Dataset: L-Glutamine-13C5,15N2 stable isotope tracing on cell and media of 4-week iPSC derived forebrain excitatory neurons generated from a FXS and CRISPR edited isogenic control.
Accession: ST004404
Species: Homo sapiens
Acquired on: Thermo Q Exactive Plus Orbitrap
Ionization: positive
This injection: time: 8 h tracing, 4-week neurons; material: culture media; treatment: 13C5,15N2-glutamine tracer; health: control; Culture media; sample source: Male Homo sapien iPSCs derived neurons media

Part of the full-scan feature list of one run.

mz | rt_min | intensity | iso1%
154.053 | 0.36 | 1.9e4 | -
164.107 | 0.39 | 2.5e4 | -
100.113 | 0.41 | 6.0e5 | -
132.166 | 0.41 | 5.5e4 | -
130.169 | 0.41 | 3.5e4 | -
133.076 | 0.41 | 3.2e4 | -
88.051 | 0.41 | 2.2e4 | -
73.077 | 0.44 | 3.2e5 | -
94.046 | 0.44 | 4.0e4 | -
285.124 | 0.44 | 2.9e4 | -
209.154 | 0.44 | 2.9e4 | -
208.133 | 0.44 | 2.8e4 | -
173.117 | 0.44 | 2.4e4 | -
144.077 | 0.44 | 2.2e4 | -
133.101 | 0.46 | 3.2e4 | -
150.055 | 0.46 | 2.9e4 | -
146.118 | 0.46 | 2.5e4 | -
161.071 | 0.46 | 2.1e4 | -
130.111 | 0.46 | 2.1e4 | -
203.107 | 0.46 | 1.9e4 | -
118.087 | 0.49 | 4.0e5 | -
131.156 | 0.49 | 6.7e4 | -
132.121 | 0.49 | 3.7e4 | -
207.018 | 0.49 | 3.3e4 | -
103.132 | 0.49 | 2.7e4 | -
189.114 | 0.49 | 2.3e4 | -
130.154 | 0.51 | 9.8e4 | -
130.166 | 0.51 | 4.5e4 | -
127.062 | 0.51 | 3.4e4 | -
252.159 | 0.51 | 2.6e4 | -
228.123 | 0.51 | 2.6e4 | -
188.107 | 0.51 | 2.5e4 | -
150.027 | 0.51 | 2.2e4 | -
203.184 | 0.51 | 2.1e4 | -
105.045 | 0.53 | 1.1e5 | -
201.123 | 0.53 | 2.4e4 | -
186.185 | 0.53 | 2.3e4 | -
291.243 | 0.53 | 1.9e4 | -
279.232 | 0.53 | 1.9e4 | -
210.149 | 0.56 | 2.8e4 | -
133.097 | 0.56 | 2.6e4 | -
400.887 | 0.58 | 3.1e4 | -
173.165 | 0.58 | 2.8e4 | -
232.181 | 0.58 | 2.8e4 | -
848.768 | 0.58 | 2.7e4 | -
131.165 | 0.61 | 4.0e4 | -
377.229 | 0.61 | 3.2e4 | -
105.045 | 0.63 | 1.2e5 | -
244.933 | 0.63 | 2.9e4 | -
164.930 | 0.63 | 2.7e4 | -
290.269 | 0.63 | 2.6e4 | -
196.097 | 0.63 | 2.2e4 | -
92.037 | 0.66 | 3.4e5 | -
229.118 | 0.66 | 3.2e4 | -
284.207 | 0.66 | 2.7e4 | -
126.078 | 0.66 | 2.2e4 | -
82.049 | 0.66 | 2.0e4 | -
74.072 | 0.68 | 6.5e4 | -
107.086 | 0.68 | 2.8e4 | -
189.123 | 0.68 | 2.8e4 | -
142.948 | 0.68 | 2.6e4 | -
267.195 | 0.68 | 2.4e4 | -
272.186 | 0.68 | 2.1e4 | -
153.077 | 0.70 | 5.9e4 | -
257.150 | 0.70 | 3.5e4 | -
130.098 | 0.70 | 3.4e4 | -
285.335 | 0.70 | 2.4e4 | -
268.104 | 0.70 | 2.3e4 | -
172.146 | 0.73 | 2.2e4 | -
154.072 | 0.73 | 2.0e4 | -
213.233 | 0.75 | 4.1e4 | -
174.113 | 0.75 | 4.0e4 | -
254.175 | 0.75 | 3.4e4 | -
97.992 | 0.75 | 2.2e4 | -
156.113 | 0.75 | 2.1e4 | -
105.045 | 0.78 | 1.2e5 | -
233.078 | 0.78 | 3.6e4 | -
394.352 | 0.78 | 2.8e4 | -
322.910 | 0.78 | 2.8e4 | -
150.128 | 0.78 | 2.6e4 | -
130.050 | 0.78 | 2.5e4 | -
244.191 | 0.78 | 2.4e4 | -
200.165 | 0.78 | 2.3e4 | -
146.926 | 0.78 | 2.2e4 | -
147.081 | 0.78 | 2.1e4 | -
206.154 | 0.80 | 3.5e4 | -
311.269 | 0.80 | 3.4e4 | -
95.024 | 0.80 | 3.3e4 | -
772.272 | 0.80 | 3.1e4 | -
551.632 | 0.80 | 2.4e4 | -
251.201 | 0.80 | 2.3e4 | -
337.296 | 0.83 | 4.6e4 | -
438.379 | 0.83 | 3.3e4 | -
237.164 | 0.83 | 2.8e4 | -
164.107 | 0.83 | 2.8e4 | -
175.090 | 0.83 | 2.1e4 | -
242.284 | 0.85 | 3.4e4 | -
392.287 | 0.85 | 3.2e4 | -
83.050 | 0.85 | 2.9e4 | -
105.045 | 0.87 | 1.1e5 | -
174.149 | 0.87 | 2.6e4 | -
93.041 | 0.87 | 2.6e4 | -
132.077 | 0.87 | 2.1e4 | -
133.064 | 0.92 | 4.6e4 | -
149.096 | 0.92 | 3.4e4 | -
113.091 | 0.92 | 2.8e4 | -
212.085 | 0.92 | 2.6e4 | -
140.011 | 0.92 | 2.2e4 | -
139.050 | 0.95 | 8.0e4 | -
256.059 | 0.95 | 3.4e4 | -
209.165 | 0.95 | 3.1e4 | -
182.081 | 0.95 | 3.0e4 | -
97.065 | 0.95 | 2.9e4 | -
227.139 | 0.95 | 2.5e4 | -
186.185 | 0.95 | 2.4e4 | -
190.134 | 0.95 | 2.2e4 | -
118.087 | 0.97 | 5.0e5 | -
234.149 | 0.97 | 3.8e4 | -
376.306 | 0.97 | 3.7e4 | -
117.091 | 0.97 | 3.1e4 | -
127.062 | 0.97 | 2.9e4 | -
216.123 | 0.97 | 2.5e4 | -
224.165 | 0.97 | 2.5e4 | -
272.186 | 0.97 | 2.4e4 | -
212.105 | 1.00 | 3.4e4 | -
846.291 | 1.00 | 3.2e4 | -
268.104 | 1.00 | 3.1e4 | -
272.258 | 1.00 | 2.8e4 | -
312.363 | 1.00 | 2.7e4 | -
241.180 | 1.00 | 2.6e4 | -
106.066 | 1.00 | 2.2e4 | -
105.045 | 1.02 | 1.3e5 | -
134.118 | 1.02 | 2.7e4 | -
139.050 | 1.07 | 9.5e4 | -
140.959 | 1.07 | 3.2e4 | -
146.118 | 1.07 | 3.1e4 | -
158.165 | 1.07 | 2.6e4 | -
214.180 | 1.07 | 2.4e4 | -
708.511 | 1.07 | 2.2e4 | -
132.081 | 1.07 | 2.1e4 | -
180.138 | 1.09 | 4.0e4 | -
280.163 | 1.09 | 3.5e4 | -
129.055 | 1.09 | 3.5e4 | -
214.217 | 1.09 | 3.4e4 | -
198.185 | 1.09 | 3.4e4 | -
163.087 | 1.09 | 3.1e4 | -
142.061 | 1.09 | 3.1e4 | -
270.316 | 1.09 | 3.0e4 | -
119.061 | 1.09 | 3.0e4 | -
177.077 | 1.09 | 2.6e4 | -
170.129 | 1.09 | 2.6e4 | -
175.131 | 1.09 | 2.3e4 | -
115.076 | 1.09 | 2.3e4 | -
239.212 | 1.09 | 2.2e4 | -
118.087 | 1.12 | 4.7e5 | -
105.034 | 1.12 | 3.5e4 | -
186.185 | 1.12 | 2.9e4 | -
171.077 | 1.12 | 2.6e4 | -
142.098 | 1.12 | 2.5e4 | -
262.144 | 1.12 | 2.2e4 | -
130.123 | 1.14 | 1.3e5 | -
120.102 | 1.14 | 9.0e4 | -
210.197 | 1.14 | 5.0e4 | -
200.128 | 1.14 | 4.1e4 | -
200.201 | 1.14 | 3.3e4 | -
209.190 | 1.14 | 3.3e4 | -
185.129 | 1.14 | 3.3e4 | -
105.070 | 1.14 | 3.1e4 | -
184.920 | 1.14 | 3.1e4 | -
421.173 | 1.14 | 3.1e4 | -
244.191 | 1.14 | 2.7e4 | -
551.632 | 1.14 | 2.4e4 | -
199.217 | 1.17 | 1.6e5 | -
171.138 | 1.17 | 3.2e4 | -
822.752 | 1.17 | 2.9e4 | -
242.284 | 1.17 | 2.6e4 | -
107.071 | 1.17 | 2.5e4 | -
97.992 | 1.17 | 2.4e4 | -
226.123 | 1.17 | 2.3e4 | -
133.101 | 1.19 | 3.8e4 | -
194.154 | 1.19 | 3.0e4 | -
237.164 | 1.19 | 3.0e4 | -
150.055 | 1.19 | 2.5e4 | -
298.274 | 1.19 | 2.3e4 | -
847.292 | 1.22 | 3.3e4 | -
98.985 | 1.22 | 3.3e4 | -
147.055 | 1.22 | 3.2e4 | -
96.064 | 1.22 | 2.9e4 | -
272.258 | 1.22 | 2.8e4 | -
256.263 | 1.22 | 2.8e4 | -
196.133 | 1.22 | 2.4e4 | -
203.184 | 1.22 | 2.3e4 | -
339.312 | 1.24 | 1.4e5 | 23
137.107 | 1.24 | 3.1e4 | -
168.066 | 1.24 | 3.0e4 | -
161.082 | 1.24 | 2.9e4 | -
394.353 | 1.24 | 2.8e4 | -
103.132 | 1.24 | 2.5e4 | -
314.269 | 1.24 | 2.4e4 | -
251.200 | 1.24 | 2.2e4 | -
186.944 | 1.24 | 2.1e4 | -
105.045 | 1.26 | 1.2e5 | -
155.154 | 1.26 | 1.1e5 | -
274.910 | 1.26 | 4.0e4 | -
200.220 | 1.26 | 3.4e4 | -
222.149 | 1.26 | 3.1e4 | -
232.181 | 1.26 | 3.0e4 | -
285.334 | 1.26 | 2.6e4 | -
186.087 | 1.26 | 2.6e4 | -
200.165 | 1.26 | 2.6e4 | -
150.027 | 1.26 | 2.5e4 | -
211.144 | 1.26 | 2.4e4 | -
215.139 | 1.26 | 2.4e4 | -
182.191 | 1.29 | 8.5e4 | -
208.133 | 1.29 | 3.3e4 | -
228.123 | 1.29 | 3.2e4 | -
154.061 | 1.29 | 3.1e4 | -
212.128 | 1.29 | 3.0e4 | -
121.076 | 1.29 | 2.9e4 | -
124.112 | 1.29 | 2.6e4 | -
110.097 | 1.29 | 2.6e4 | -
167.090 | 1.29 | 2.5e4 | -
140.011 | 1.29 | 2.4e4 | -
194.129 | 1.29 | 2.0e4 | -
95.061 | 1.31 | 4.1e5 | -
214.253 | 1.31 | 3.2e4 | -
252.159 | 1.31 | 3.0e4 | -
150.128 | 1.31 | 2.9e4 | -
245.150 | 1.31 | 2.9e4 | -
192.102 | 1.31 | 2.7e4 | -
136.048 | 1.31 | 2.5e4 | -
848.768 | 1.31 | 2.4e4 | -
241.180 | 1.31 | 2.3e4 | -
196.170 | 1.31 | 2.0e4 | -
164.930 | 1.34 | 3.4e4 | -
229.118 | 1.34 | 2.7e4 | -
97.065 | 1.34 | 2.5e4 | -
93.041 | 1.34 | 2.5e4 | -
205.086 | 1.36 | 3.7e4 | -
186.149 | 1.36 | 3.1e4 | -
290.269 | 1.36 | 3.0e4 | -
141.077 | 1.36 | 2.7e4 | -
265.155 | 1.36 | 2.7e4 | -
183.102 | 1.36 | 2.5e4 | -
210.149 | 1.36 | 2.4e4 | -
105.045 | 1.39 | 1.2e5 | -
105.074 | 1.39 | 3.5e4 | -
216.123 | 1.39 | 3.1e4 | -
133.076 | 1.39 | 2.8e4 | -
127.062 | 1.39 | 2.8e4 | -
332.185 | 1.39 | 2.4e4 | -
212.087 | 1.39 | 2.4e4 | -
106.053 | 1.41 | 1.2e5 | -
89.060 | 1.41 | 4.4e4 | -
209.060 | 1.41 | 3.9e4 | -
238.180 | 1.41 | 3.6e4 | -
146.926 | 1.41 | 3.1e4 | -
173.165 | 1.41 | 2.8e4 | -
142.948 | 1.41 | 2.3e4 | -
266.915 | 1.41 | 2.1e4 | -
168.946 | 1.43 | 7.7e4 | -
551.632 | 1.43 | 2.8e4 | -
139.098 | 1.43 | 2.6e4 | -
190.134 | 1.43 | 2.3e4 | -
267.195 | 1.43 | 2.1e4 | -
312.362 | 1.46 | 2.3e4 | -
172.181 | 1.46 | 2.2e4 | -
224.165 | 1.46 | 2.1e4 | -
354.285 | 1.46 | 2.0e4 | -
156.991 | 1.48 | 2.7e4 | -
171.138 | 1.48 | 2.7e4 | -
118.087 | 1.51 | 4.3e5 | -
158.165 | 1.51 | 3.2e4 | -
228.123 | 1.51 | 2.8e4 | -
211.108 | 1.53 | 2.9e4 | -
278.211 | 1.53 | 2.1e4 | -
211.181 | 1.56 | 1.6e5 | 16
237.164 | 1.56 | 3.0e4 | -
182.118 | 1.56 | 2.5e4 | -
174.149 | 1.56 | 2.2e4 | -
121.101 | 1.56 | 2.0e4 | -
105.045 | 1.58 | 1.2e5 | -
186.944 | 1.58 | 2.9e4 | -
214.253 | 1.58 | 2.9e4 | -
253.191 | 1.58 | 2.8e4 | -
223.154 | 1.58 | 2.5e4 | -
179.118 | 1.58 | 2.4e4 | -
272.186 | 1.58 | 2.2e4 | -
133.101 | 1.60 | 2.9e4 | -
244.191 | 1.60 | 2.5e4 | -
178.098 | 1.60 | 2.4e4 | -
96.056 | 1.60 | 2.3e4 | -
85.040 | 1.63 | 2.5e4 | -
88.073 | 1.63 | 2.4e4 | -
146.926 | 1.65 | 2.4e4 | -
124.041 | 1.65 | 2.0e4 | -
166.123 | 1.68 | 2.6e4 | -
107.050 | 1.68 | 2.5e4 | -
175.090 | 1.68 | 2.4e4 | -
99.067 | 1.68 | 2.3e4 | -
272.258 | 1.68 | 1.9e4 | -
138.103 | 1.70 | 2.8e4 | -
208.002 | 1.70 | 2.2e4 | -
92.037 | 1.73 | 4.0e5 | -
125.038 | 1.73 | 3.3e4 | -
322.910 | 1.73 | 3.0e4 | -
188.092 | 1.73 | 2.6e4 | -
98.985 | 1.73 | 2.3e4 | -
185.201 | 1.75 | 8.1e4 | -
172.146 | 1.75 | 2.9e4 | -
150.103 | 1.75 | 2.8e4 | -
177.113 | 1.78 | 3.0e4 | -
254.175 | 1.78 | 2.0e4 | -
195.138 | 1.78 | 1.9e4 | -
251.201 | 1.80 | 2.3e4 | -
311.269 | 1.80 | 2.2e4 | -
209.190 | 1.80 | 2.0e4 | -
250.051 | 1.82 | 2.8e5 | -
260.072 | 1.85 | 1.9e5 | -
267.174 | 1.85 | 1.6e5 | -
117.147 | 1.85 | 1.0e5 | -
284.197 | 1.85 | 6.5e4 | -
339.289 | 1.87 | 2.3e5 | -
194.085 | 1.87 | 1.5e5 | -
361.274 | 1.87 | 1.4e5 | -
836.543 | 1.87 | 1.4e5 | 54
363.289 | 1.87 | 1.3e5 | -
862.558 | 1.87 | 1.2e5 | 60
532.355 | 1.87 | 9.0e4 | -
864.573 | 1.87 | 8.3e4 | -
834.527 | 1.87 | 7.4e4 | -
214.099 | 1.87 | 5.6e4 | -
365.305 | 1.87 | 4.8e4 | -
212.085 | 1.87 | 4.1e4 | -
814.559 | 1.90 | 7.2e5 | 44
904.591 | 1.90 | 6.0e5 | 58
629.551 | 1.90 | 5.4e5 | 41
790.561 | 1.90 | 4.3e5 | 48
838.560 | 1.90 | 4.1e5 | 53
906.605 | 1.90 | 4.0e5 | 52
788.545 | 1.90 | 4.0e5 | 42
762.529 | 1.90 | 3.2e5 | 62
625.519 | 1.90 | 2.3e5 | 47
577.520 | 1.90 | 2.0e5 | 34
902.575 | 1.90 | 1.9e5 | 55
601.520 | 1.90 | 1.8e5 | 46
810.528 | 1.90 | 1.6e5 | -
887.564 | 1.90 | 1.6e5 | 77
889.578 | 1.90 | 1.5e5 | 78
504.324 | 1.90 | 1.4e5 | -
603.535 | 1.90 | 1.2e5 | -
599.504 | 1.90 | 1.2e5 | -
786.528 | 1.90 | 1.1e5 | -
337.274 | 1.90 | 1.1e5 | -
878.573 | 1.90 | 9.7e4 | -
575.504 | 1.90 | 8.7e4 | -
655.566 | 1.90 | 6.6e4 | -
84.508 | 1.92 | 6.4e5 | -
702.214 | 1.92 | 6.0e5 | 60
84.620 | 1.92 | 2.6e5 | -
801.553 | 1.92 | 2.2e5 | -
81.505 | 1.92 | 2.1e5 | -
219.174 | 1.92 | 1.5e5 | -
545.457 | 1.92 | 1.4e5 | -
520.509 | 1.92 | 1.3e5 | -
564.535 | 1.92 | 1.1e5 | -
776.559 | 1.92 | 1.0e5 | -
818.569 | 1.92 | 9.8e4 | -
647.459 | 1.92 | 9.5e4 | -
708.512 | 1.95 | 7.6e5 | 43
430.380 | 1.95 | 6.6e5 | 34
628.195 | 1.95 | 5.9e5 | 57
796.584 | 1.95 | 5.7e5 | 51
726.542 | 1.95 | 5.6e5 | 48
776.232 | 1.95 | 4.7e5 | 68
554.176 | 1.95 | 4.7e5 | 51
794.568 | 1.95 | 4.5e5 | 53
740.522 | 1.95 | 3.9e5 | 40
429.373 | 1.95 | 3.6e5 | -
850.251 | 1.95 | 3.0e5 | -
851.252 | 1.95 | 2.7e5 | 83
81.170 | 1.95 | 2.5e5 | -
832.584 | 1.95 | 2.4e5 | -
924.270 | 1.95 | 2.3e5 | 86
717.526 | 1.95 | 2.2e5 | -
700.527 | 1.95 | 2.2e5 | -
538.520 | 1.95 | 2.1e5 | 35
549.452 | 1.95 | 1.9e5 | -
760.513 | 1.95 | 1.9e5 | 54
779.577 | 1.95 | 1.9e5 | -
445.120 | 1.95 | 1.9e5 | -
690.506 | 1.95 | 1.7e5 | 50
463.131 | 1.95 | 1.7e5 | -
73.717 | 1.95 | 1.5e5 | -
779.232 | 1.95 | 1.3e5 | -
748.528 | 1.95 | 1.2e5 | -
355.070 | 1.95 | 1.1e5 | -
493.389 | 1.95 | 1.1e5 | -
85.394 | 1.95 | 9.9e4 | -
799.603 | 1.95 | 9.3e4 | -
